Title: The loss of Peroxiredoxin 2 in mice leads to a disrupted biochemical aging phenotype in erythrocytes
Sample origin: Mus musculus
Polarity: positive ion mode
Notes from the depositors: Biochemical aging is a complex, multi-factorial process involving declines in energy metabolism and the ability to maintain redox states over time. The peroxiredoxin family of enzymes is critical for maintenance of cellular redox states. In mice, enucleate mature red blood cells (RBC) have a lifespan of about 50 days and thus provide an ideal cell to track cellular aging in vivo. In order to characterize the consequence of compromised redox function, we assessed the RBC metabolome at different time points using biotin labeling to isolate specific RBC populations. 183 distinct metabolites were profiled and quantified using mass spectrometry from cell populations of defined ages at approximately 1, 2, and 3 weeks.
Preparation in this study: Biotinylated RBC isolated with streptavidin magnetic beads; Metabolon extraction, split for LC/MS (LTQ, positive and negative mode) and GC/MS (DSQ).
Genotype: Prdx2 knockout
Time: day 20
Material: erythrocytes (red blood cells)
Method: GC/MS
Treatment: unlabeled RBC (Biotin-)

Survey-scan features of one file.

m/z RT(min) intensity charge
150.2 14.71 9.3e5 -
332.4 14.71 9.1e5 -
124.2 14.71 8.8e5 -
164.2 14.71 7.7e5 -
358.5 14.71 7.4e5 -
110.2 14.71 7.2e5 -
152.2 14.71 6.8e5 -
126.2 14.71 6.5e5 -
153.2 14.71 6.2e5 -
220.3 14.71 5.8e5 -
112.2 14.71 5.0e5 -
71.9 14.71 4.7e5 -
99.1 14.71 4.6e5 -
138.2 14.71 4.4e5 -
98.1 14.72 3.9e5 -
329.4 14.72 1.8e7 1
458.4 14.72 2.7e6 1
275.3 14.72 2.0e6 1
128.1 14.72 1.9e6 -
148.2 14.72 1.6e6 -
111.1 14.72 1.6e6 -
443.4 14.72 1.6e6 1
219.3 14.72 1.6e6 -
233.3 14.72 1.1e6 -
137.2 14.72 1.1e6 -
193.2 14.72 1.0e6 -
187.2 14.72 9.8e5 -
205.3 14.72 9.5e5 -
246.3 14.72 9.4e5 -
80.1 14.72 8.9e5 -
181.2 14.72 7.1e5 -
273.3 14.72 7.1e5 -
218.3 14.72 6.6e5 -
313.3 14.72 5.5e5 -
325.0 14.72 5.2e5 -
339.3 14.72 5.1e5 -
182.2 14.72 5.0e5 -
78.1 14.72 4.6e5 -
234.3 14.72 4.4e5 -
53.1 14.72 4.4e5 -
457.5 14.72 4.4e5 -
231.3 14.72 4.2e5 -
212.3 14.72 4.2e5 -
311.3 14.72 4.2e5 -
178.2 14.72 4.0e5 -
154.2 14.72 3.8e5 -
314.3 14.72 3.8e5 -
342.1 14.72 3.4e5 -
232.3 14.72 3.4e5 -
192.3 14.72 3.3e5 -
129.0 14.73 3.2e7 1
73.0 14.73 1.9e7 -
75.0 14.73 1.1e7 -
95.1 14.73 1.0e7 1
368.4 14.73 9.8e6 1
119.1 14.73 9.4e6 -
121.1 14.73 8.3e6 -
57.1 14.73 7.9e6 1
81.1 14.73 7.4e6 1
55.1 14.73 7.2e6 -
353.3 14.73 7.0e6 1
145.2 14.73 6.8e6 -
107.1 14.73 6.7e6 -
69.1 14.73 6.0e6 -
105.1 14.73 5.7e6 -
328.4 14.73 5.7e6 -
159.1 14.73 5.5e6 -
71.1 14.73 5.4e6 -
93.1 14.73 5.4e6 -
133.1 14.73 5.2e6 -
147.1 14.73 5.0e6 -
120.1 14.73 5.0e6 -
79.1 14.73 4.8e6 -
109.1 14.73 4.3e6 -
161.2 14.73 4.1e6 -
143.1 14.73 4.0e6 -
91.1 14.73 4.0e6 -
67.1 14.73 3.9e6 -
135.1 14.73 3.8e6 -
247.3 14.73 3.7e6 1
255.3 14.73 3.4e6 1
83.1 14.73 3.2e6 1
213.3 14.73 3.0e6 -
160.2 14.73 2.8e6 -
117.1 14.73 2.8e6 -
74.1 14.73 2.7e6 -
123.1 14.73 2.6e6 -
146.2 14.73 2.6e6 -
163.2 14.73 2.4e6 -
173.2 14.73 2.3e6 -
327.3 14.73 2.3e6 -
149.2 14.73 2.2e6 -
157.1 14.73 2.2e6 -
144.2 14.73 2.2e6 -
217.2 14.73 2.2e6 -
203.3 14.73 2.1e6 -
132.2 14.73 2.0e6 -
158.1 14.73 1.8e6 -
77.1 14.73 1.7e6 -
106.1 14.73 1.7e6 -
199.2 14.73 1.6e6 -
108.2 14.73 1.6e6 -
215.2 14.73 1.6e6 -
94.1 14.73 1.6e6 -
92.2 14.73 1.6e6 -
118.1 14.73 1.6e6 -
134.1 14.73 1.6e6 -
326.4 14.73 1.5e6 -
155.2 14.73 1.5e6 -
122.2 14.73 1.5e6 -
175.2 14.73 1.4e6 -
185.2 14.73 1.4e6 -
127.2 14.73 1.4e6 -
201.2 14.73 1.4e6 -
301.3 14.73 1.3e6 1
189.2 14.73 1.3e6 -
367.3 14.73 1.3e6 -
56.1 14.73 1.3e6 -
171.2 14.73 1.3e6 -
214.2 14.73 1.2e6 -
177.2 14.73 1.2e6 -
116.1 14.73 1.2e6 -
115.1 14.73 1.1e6 -
162.2 14.73 1.1e6 -
68.2 14.73 1.1e6 -
274.3 14.73 1.0e6 -
206.3 14.73 1.0e6 -
85.1 14.73 1.0e6 -
191.2 14.73 9.6e5 -
174.2 14.73 9.6e5 -
70.2 14.73 9.2e5 -
142.1 14.73 8.8e5 -
227.2 14.73 8.8e5 -
259.3 14.73 8.6e5 -
229.2 14.73 8.6e5 -
245.4 14.73 8.4e5 -
197.2 14.73 8.3e5 -
200.2 14.73 8.0e5 -
169.1 14.73 7.9e5 -
136.2 14.73 7.8e5 -
196.2 14.73 7.7e5 -
352.4 14.73 6.9e5 -
228.3 14.73 6.9e5 -
179.2 14.73 6.8e5 -
104.1 14.73 6.8e5 -
340.3 14.73 6.7e5 -
172.2 14.73 6.7e5 -
101.1 14.73 6.7e5 -
141.2 14.73 6.6e5 -
241.3 14.73 6.5e5 -
103.1 14.73 6.2e5 -
254.5 14.73 6.1e5 -
216.3 14.73 5.9e5 -
183.1 14.73 5.9e5 -
195.1 14.73 5.9e5 -
366.4 14.73 5.8e5 -
156.2 14.73 5.7e5 -
204.3 14.73 5.6e5 -
202.2 14.73 5.6e5 -
198.3 14.73 5.4e5 -
186.1 14.73 5.3e5 -
188.3 14.73 5.1e5 -
89.2 14.73 5.1e5 -
325.6 14.73 5.1e5 -
54.2 14.73 4.9e5 -
283.2 14.73 4.9e5 -
176.3 14.73 4.8e5 -
190.2 14.73 4.6e5 -
61.1 14.73 4.5e5 -
211.2 14.73 4.4e5 -
258.5 14.73 4.1e5 -
351.6 14.73 3.9e5 -
299.2 14.73 3.8e5 -
192.1 14.73 3.7e5 -
300.3 14.73 3.7e5 -
230.3 14.73 3.5e5 -
168.2 14.73 3.5e5 -
66.4 14.73 4.4e5 -
206.2 14.95 3.8e5 -
206.3 15.01 3.6e5 -
72.4 15.13 3.3e5 -
206.5 15.16 5.9e5 -
72.5 15.67 6.6e5 -
280.6 15.69 3.4e5 -
206.6 15.74 7.7e5 -
72.5 15.85 4.3e5 -
206.4 15.90 5.1e5 -
72.6 16.23 5.8e5 -
311.3 16.38 8.4e5 1
206.3 16.46 5.2e5 -
72.5 16.48 3.4e5 -
191.1 16.53 3.6e5 -
206.3 16.65 5.0e5 -
206.6 16.87 9.7e5 -
206.4 17.05 4.4e5 -
206.4 17.36 6.2e5 -
206.4 17.64 5.5e5 -
206.3 17.69 3.6e5 -
280.7 17.74 4.4e5 -
280.6 17.99 3.4e5 -
